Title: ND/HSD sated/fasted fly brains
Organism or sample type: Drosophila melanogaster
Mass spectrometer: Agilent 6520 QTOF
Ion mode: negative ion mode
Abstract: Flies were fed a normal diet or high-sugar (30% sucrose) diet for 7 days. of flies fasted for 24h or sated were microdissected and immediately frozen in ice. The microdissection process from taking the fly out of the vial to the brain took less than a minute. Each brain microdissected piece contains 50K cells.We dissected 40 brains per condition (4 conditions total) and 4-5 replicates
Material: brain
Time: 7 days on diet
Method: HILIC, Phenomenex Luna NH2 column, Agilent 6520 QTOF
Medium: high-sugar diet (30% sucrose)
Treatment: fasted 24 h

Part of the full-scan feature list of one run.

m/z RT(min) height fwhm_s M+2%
205.038 21.58 1.1e3 3 -
742.072 21.58 9.7e2 10 -
742.065 21.59 1.1e3 11 -
983.997 21.59 9.9e2 47 -
254.960 21.61 1.0e3 19 -
270.931 21.63 7.7e2 15 -
147.030 21.63 7.3e2 9 -
152.046 21.64 1.6e3 12 -
89.043 21.64 1.0e3 13 -
295.994 21.64 7.4e2 11 -
455.971 21.66 1.8e3 19 -
90.020 21.66 1.2e3 12 -
431.112 21.66 9.4e2 15 -
508.948 21.68 1.9e3 15 -
293.997 21.68 1.4e3 15 -
416.101 21.68 8.1e2 11 -
528.924 21.68 7.2e2 23 -
411.076 21.69 7.7e2 12 -
161.020 21.69 6.8e2 13 -
198.954 21.71 1.5e3 21 -
586.927 21.71 1.0e3 13 -
740.186 21.71 8.2e2 9 -
205.034 21.73 1.0e3 11 -
94.981 21.73 7.7e2 29 -
533.947 21.73 7.6e2 22 -
248.972 21.73 6.7e2 8 -
534.943 21.74 2.1e3 23 -
152.931 21.74 8.3e2 22 -
612.920 21.74 7.1e2 28 -
283.264 21.74 7.0e2 16 -
254.908 21.76 1.2e3 96 -
168.962 21.76 7.4e2 19 -
175.955 21.78 6.7e2 14 -
129.019 21.83 1.4e3 19 -
431.833 21.83 6.6e2 32 -
177.038 21.84 7.1e2 8 -
165.135 21.86 1.1e3 90 -
499.841 21.86 9.2e2 18 -
339.895 21.86 6.8e2 13 -
330.904 21.88 1.4e3 50 -
254.904 21.88 1.3e3 7 -
442.868 21.88 8.4e2 13 -
276.930 21.89 7.9e2 18 -
253.017 21.89 6.8e2 28 -
340.935 21.89 6.6e2 10 -
552.820 21.91 1.4e3 8 -
174.057 21.91 7.2e2 13 -
596.807 21.91 6.8e2 19 -
214.916 21.93 1.5e3 10 -
577.816 21.94 1.2e3 9 -
413.876 21.94 8.7e2 14 -
285.044 21.94 7.2e2 21 -
138.938 21.96 1.9e3 17 -
379.988 21.96 1.3e3 4 -
212.916 21.96 1.1e3 8 -
390.865 21.96 9.5e2 15 -
612.784 21.96 7.6e2 26 -
399.866 21.98 1.0e3 14 -
252.924 21.99 1.6e3 30 -
330.900 21.99 1.4e3 11 -
477.840 21.99 1.1e3 21 -
379.906 21.99 7.7e2 31 -
254.957 22.01 8.5e2 12 -
313.898 22.01 8.5e2 18 -
236.911 22.01 6.9e2 17 -
560.802 22.01 6.7e2 12 -
967.992 22.01 6.7e2 12 -
478.835 22.01 6.4e2 8 -
356.845 22.01 6.3e2 14 -
380.904 22.03 1.6e3 39 -
330.843 22.03 6.6e2 10 -
143.107 22.04 9.0e2 15 -
655.787 22.04 6.7e2 8 -
272.877 22.06 1.5e3 21 -
358.881 22.06 1.2e3 44 -
332.888 22.06 9.6e2 23 -
134.971 22.06 9.1e2 10 -
371.970 22.06 7.2e2 8 -
657.793 22.08 6.9e2 16 -
186.975 22.09 1.7e3 58 -
155.061 22.09 1.1e3 46 -
557.863 22.09 8.6e2 13 -
734.770 22.09 6.7e2 36 -
98.952 22.11 1.2e3 133 -
157.123 22.13 1.6e3 172 -
287.913 22.13 1.0e3 25 -
94.981 22.13 9.4e2 39 -
502.838 22.13 6.9e2 13 -
276.928 22.13 6.9e2 14 -
340.894 22.14 6.5e2 13 -
497.899 22.16 1.1e3 10 -
419.916 22.16 8.9e2 12 -
427.907 22.16 6.5e2 7 -
254.907 22.18 1.5e3 20 -
622.821 22.18 8.5e2 10 -
383.899 22.18 8.2e2 13 -
371.977 22.18 6.9e2 10 -
115.076 22.19 7.0e2 42 -
499.848 22.23 7.8e2 13 -
441.872 22.24 1.2e3 48 -
456.962 22.24 1.2e3 8 -
270.931 22.24 1.0e3 10 -
253.019 22.24 8.9e2 21 -
271.880 22.24 6.9e2 22 -
150.938 22.26 1.4e3 40 -
186.978 22.26 1.4e3 13 -
121.130 22.26 1.2e3 15 -
339.896 22.26 9.7e2 24 -
254.958 22.26 8.0e2 32 -
212.911 22.28 1.3e3 48 -
520.847 22.28 9.3e2 40 -
176.045 22.29 1.3e3 38 -
390.866 22.29 1.2e3 17 -
374.854 22.29 1.1e3 31 -
235.921 22.29 9.0e2 13 -
330.847 22.29 8.3e2 7 -
330.901 22.31 1.6e3 10 -
288.909 22.33 1.9e3 63 -
318.888 22.33 1.8e3 35 -
150.938 22.33 1.5e3 46 -
499.840 22.33 9.0e2 6 -
595.788 22.33 8.7e2 35 -
248.872 22.33 6.4e2 24 -
594.775 22.34 1.6e3 41 -
364.886 22.34 1.0e3 10 -
198.952 22.34 1.0e3 10 -
353.858 22.34 9.5e2 37 -
329.030 22.34 7.4e2 85 -
1042.046 22.34 6.8e2 11 -
260.919 22.36 1.7e3 42 -
350.856 22.36 7.5e2 40 -
537.806 22.36 6.4e2 47 -
260.917 22.38 1.2e3 10 -
141.017 22.38 9.6e2 75 -
1034.983 22.38 6.6e2 10 -
233.043 22.41 1.1e3 14 -
657.788 22.41 9.0e2 15 -
208.069 22.41 8.8e2 45 -
272.883 22.43 1.3e3 23 -
174.058 22.43 7.4e2 7 -
212.914 22.44 1.4e3 44 -
595.787 22.44 8.3e2 13 -
1034.992 22.44 8.0e2 79 -
275.881 22.44 7.6e2 32 -
217.001 22.44 7.0e2 26 -
114.926 22.48 1.4e3 107 -
354.854 22.48 1.4e3 48 -
306.076 22.49 1.1e3 58 -
379.909 22.49 9.8e2 18 -
614.784 22.49 6.5e2 64 -
372.863 22.51 1.7e3 67 -
235.918 22.51 7.4e2 13 -
594.776 22.53 1.6e3 21 -
413.874 22.53 1.4e3 9 -
371.868 22.53 1.3e3 178 -
255.233 22.53 1.2e3 121 -
176.979 22.53 1.0e3 22 -
208.071 22.53 8.7e2 20 -
491.799 22.53 6.9e2 55 -
319.887 22.54 8.6e2 29 -
400.861 22.54 6.4e2 48 -
390.862 22.56 1.4e3 8 -
253.018 22.56 7.6e2 25 -
271.877 22.56 6.4e2 14 -
176.931 22.58 1.7e3 98 -
330.905 22.59 1.7e3 33 -
176.046 22.59 9.8e2 14 -
516.804 22.59 7.9e2 13 -
314.891 22.61 1.4e3 20 -
390.867 22.61 1.1e3 47 -
560.805 22.61 8.3e2 30 -
248.971 22.61 7.7e2 18 -
761.763 22.61 6.5e2 26 -
188.900 22.61 6.3e2 13 -
254.906 22.63 1.6e3 33 -
311.903 22.63 1.5e3 82 -
413.823 22.63 1.3e3 9 -
734.767 22.63 9.9e2 61 -
456.969 22.63 9.1e2 23 -
502.835 22.63 7.9e2 21 -
373.859 22.63 6.3e2 60 -
595.796 22.64 9.4e2 6 -
330.845 22.64 7.5e2 14 -
416.871 22.66 1.3e3 84 -
399.862 22.66 1.2e3 79 -
478.995 22.66 1.0e3 11 -
658.786 22.66 7.9e2 36 -
313.902 22.66 7.4e2 16 -
431.834 22.66 6.5e2 34 -
492.807 22.66 6.4e2 14 -
503.999 22.68 1.6e3 11 -
477.838 22.68 1.4e3 81 -
463.022 22.68 1.3e3 8 -
448.004 22.68 1.1e3 13 -
554.815 22.68 1.1e3 108 -
553.817 22.68 1.0e3 39 -
431.836 22.68 9.5e2 26 -
537.804 22.68 9.3e2 14 -
463.975 22.68 8.3e2 15 -
706.997 22.68 8.0e2 6 -
